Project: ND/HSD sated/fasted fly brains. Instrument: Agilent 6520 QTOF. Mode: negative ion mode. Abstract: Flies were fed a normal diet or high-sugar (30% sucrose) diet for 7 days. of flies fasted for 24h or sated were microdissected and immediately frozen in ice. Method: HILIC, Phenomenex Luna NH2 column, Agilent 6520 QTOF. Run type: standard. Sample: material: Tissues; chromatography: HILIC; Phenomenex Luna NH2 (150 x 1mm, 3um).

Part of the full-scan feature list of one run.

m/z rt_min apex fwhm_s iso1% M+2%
352.858 18.34 3.6e3 123 29 -
293.891 18.34 3.2e3 123 - -
156.946 18.34 1.9e3 17 - -
442.866 18.34 1.9e3 80 - -
194.909 18.39 1.5e3 10 - -
311.903 18.40 2.1e3 73 - -
372.867 18.40 1.3e3 27 - -
233.925 18.42 4.7e3 72 - -
234.923 18.42 4.0e3 65 - -
173.958 18.42 3.7e3 94 - -
366.887 18.42 2.9e3 93 - -
274.881 18.42 2.2e3 129 - -
196.904 18.44 1.7e3 35 - -
119.036 18.52 8.3e3 8 - -
691.976 18.52 1.9e3 8 - -
1000.924 18.52 1.5e3 177 - -
210.931 18.54 4.0e3 77 - -
156.946 18.54 1.9e3 22 - -
194.906 18.54 1.8e3 10 - -
371.868 18.54 1.4e3 85 - -
286.912 18.55 1.4e4 71 - -
292.892 18.55 1.2e4 148 - -
208.935 18.55 8.5e3 49 - -
310.902 18.55 7.3e3 114 - -
288.909 18.55 6.5e3 74 - -
214.914 18.55 2.3e3 97 - -
248.972 18.55 2.1e3 23 - -
490.802 18.55 1.4e3 62 - -
174.957 18.57 3.1e3 53 - -
294.890 18.57 2.3e3 98 - -
155.947 18.57 2.1e3 86 - -
287.912 18.60 2.4e3 66 - -
306.077 18.72 5.3e3 24 - -
258.921 18.72 2.7e3 89 - -
430.835 18.74 2.2e3 112 - -
214.913 18.77 2.0e3 8 - -
312.902 18.77 1.8e3 19 - -
412.825 18.87 2.1e3 84 - -
534.809 18.88 3.5e3 15 47 34
397.865 18.88 2.0e3 22 - -
335.902 18.88 1.7e3 49 - -
291.084 18.90 4.7e4 8 12 3
329.031 18.90 2.6e4 8 14 -
248.973 18.90 6.4e3 8 - -
474.843 18.90 5.9e3 15 39 31
414.872 18.90 2.4e3 14 - -
395.869 18.90 1.6e3 17 - -
398.864 18.90 1.5e3 26 24 -
336.899 18.92 6.3e3 62 28 25
456.832 18.92 2.3e3 14 38 31
473.845 18.92 1.8e3 12 - -
396.865 18.93 6.6e3 35 - -
344.007 18.97 7.4e3 8 16 -
194.907 19.00 5.7e3 7 - -
274.884 19.02 1.6e3 13 - -
112.940 19.02 1.3e3 7 - -
121.032 19.03 4.3e3 6 - -
310.920 19.10 2.3e3 8 - -
137.045 19.15 5.0e4 9 - -
119.036 19.15 1.5e4 13 - -
133.031 19.15 1.3e4 9 9 -
115.020 19.15 3.5e3 8 - -
74.039 19.15 3.0e3 9 - -
117.036 19.15 1.5e3 5 - -
318.997 19.18 2.1e3 9 - -
240.022 19.18 1.7e3 8 - -
156.963 19.18 1.3e3 8 - -
691.985 19.23 1.5e3 8 - -
289.038 19.25 6.8e3 7 - -
421.003 19.25 2.8e3 6 - -
384.979 19.25 2.3e3 7 - -
462.954 19.25 2.1e3 9 - -
367.018 19.25 1.8e3 6 - -
343.028 19.27 3.7e3 6 - -
207.075 19.27 2.6e3 6 - -
498.979 19.27 2.4e3 7 - -
96.977 19.27 2.3e3 4 - -
337.004 19.27 2.2e3 6 - -
404.946 19.27 2.2e3 4 - -
329.035 19.27 2.0e3 9 - -
414.983 19.27 1.8e3 6 - -
542.076 19.28 1.7e3 8 22 -
274.892 19.30 1.6e3 6 - -
272.886 19.32 2.9e3 28 - -
426.883 19.33 3.0e3 12 - -
174.943 19.37 7.7e3 5 - -
312.900 19.37 1.5e3 9 - -
252.916 19.38 1.7e4 6 - -
254.914 19.38 2.6e3 9 - -
408.873 19.38 1.9e3 10 31 -
293.893 19.38 1.7e3 28 - -
335.904 19.38 1.5e3 29 - -
292.893 19.40 6.8e3 27 - -
348.905 19.40 4.6e3 8 - -
310.904 19.40 3.4e3 26 - -
96.963 19.40 3.0e3 7 - -
370.870 19.40 3.0e3 25 - -
329.031 19.40 1.5e3 31 - -
294.891 19.40 1.4e3 16 - -
336.899 19.42 4.9e3 27 28 -
352.859 19.42 2.4e3 23 32 25
274.885 19.42 1.8e3 19 - -
253.915 19.42 1.7e3 6 - -
389.052 19.43 4.3e3 7 - -
330.894 19.43 3.6e3 7 - -
412.829 19.43 1.3e3 28 - -
291.086 19.47 5.6e3 5 - -
288.953 19.47 5.1e3 4 - -
366.928 19.48 2.6e3 10 - -
137.029 19.48 2.2e3 18 - -
287.951 19.48 1.3e3 6 - -
340.931 19.53 1.3e3 7 - -
286.912 19.57 2.5e3 15 - -
232.925 19.58 9.3e3 22 - -
396.866 19.58 3.2e3 24 34 30
784.149 19.62 3.0e4 9 33 9
474.842 19.62 2.6e3 26 - -
156.946 19.62 1.4e3 26 - -
119.036 19.63 8.7e3 4 - -
391.572 19.63 3.9e3 9 - -
208.936 19.63 3.2e3 14 - -
272.883 19.63 2.4e3 17 - -
258.924 19.63 2.3e3 29 - -
822.104 19.63 1.8e3 9 - -
534.808 19.63 1.5e3 16 41 -
157.124 19.63 1.4e3 63 - -
248.975 19.63 1.4e3 16 - -
233.924 19.63 1.3e3 6 - -
595.005 19.67 2.9e3 7 23 19
361.075 19.68 3.5e4 9 - -
346.056 19.68 2.0e4 9 15 4
439.052 19.68 5.7e3 7 - -
360.073 19.68 4.3e3 10 - -
517.029 19.68 4.2e3 7 14 11
424.034 19.68 2.7e3 8 22 -
112.939 19.68 2.5e3 30 - -
502.011 19.68 2.4e3 7 32 -
234.921 19.68 2.2e3 29 - -
312.895 19.68 1.4e3 22 - -
123.036 19.85 2.1e3 24 - -
165.020 19.92 2.4e5 24 9 1
121.030 19.92 2.4e5 23 8 -
187.000 19.92 2.0e3 15 - -
77.041 19.93 1.5e4 26 - -
202.976 19.95 2.2e3 18 - -
174.952 20.00 4.1e3 37 - -
78.045 20.00 1.4e3 18 - -
234.914 20.05 1.4e3 19 - -
691.974 20.07 1.9e3 5 - -
386.033 20.15 1.5e3 11 - -
294.886 20.30 1.5e3 14 - -
274.881 20.38 1.3e3 16 - -
350.859 20.40 1.8e3 21 - -
116.929 20.42 1.8e3 14 - -
416.965 20.43 1.4e3 16 - -
194.907 20.45 6.4e3 18 - -
272.884 20.48 3.6e3 20 23 -
1000.924 20.60 1.9e3 37 - -
362.051 20.68 1.3e4 11 16 -
440.027 20.68 1.5e3 10 - -
208.935 20.78 2.2e3 32 - -
364.889 21.13 2.3e3 21 - -
490.800 21.23 1.4e3 50 - -
494.939 21.23 1.4e3 88 - -
338.895 21.25 1.6e3 28 - -
312.900 21.27 1.8e3 8 - -
366.887 21.27 1.3e3 37 - -
294.889 21.32 2.2e3 20 - -
275.017 21.43 2.0e4 10 8 -
316.973 21.43 1.3e3 12 - -
312.972 21.45 1.8e3 9 - -
456.831 21.45 1.5e3 50 - -
194.906 21.47 2.3e3 36 - -
476.840 21.47 1.3e3 30 - -
210.922 21.52 2.9e3 21 - -
157.123 21.53 1.5e3 108 - -
742.067 21.65 1.1e4 10 27 7
620.019 21.65 3.6e3 11 20 -
309.507 21.65 3.5e3 11 22 -
111.009 21.65 2.2e3 14 - -
173.004 21.67 1.1e4 4 - -
294.992 21.67 2.8e3 12 - -
129.020 21.67 2.2e3 12 - -
372.968 21.67 1.3e3 12 - -
191.020 21.68 6.5e4 11 7 -
117.019 21.68 2.5e3 12 - -
780.023 21.68 1.7e3 10 - -
147.030 21.68 1.3e3 15 - -
476.838 21.72 1.4e3 35 - -
378.989 21.77 2.5e3 10 - -
301.015 21.77 2.5e3 9 - -
196.037 21.77 1.5e3 10 - -
197.040 21.78 4.5e4 11 - -
116.027 21.78 5.3e3 11 - -
378.992 21.82 2.4e3 9 13 -
354.855 21.92 1.4e3 56 - -
270.882 21.93 2.1e3 62 - -
371.868 21.93 1.4e3 59 - -
184.986 21.95 4.4e3 17 - -
210.923 21.98 3.1e3 12 - -
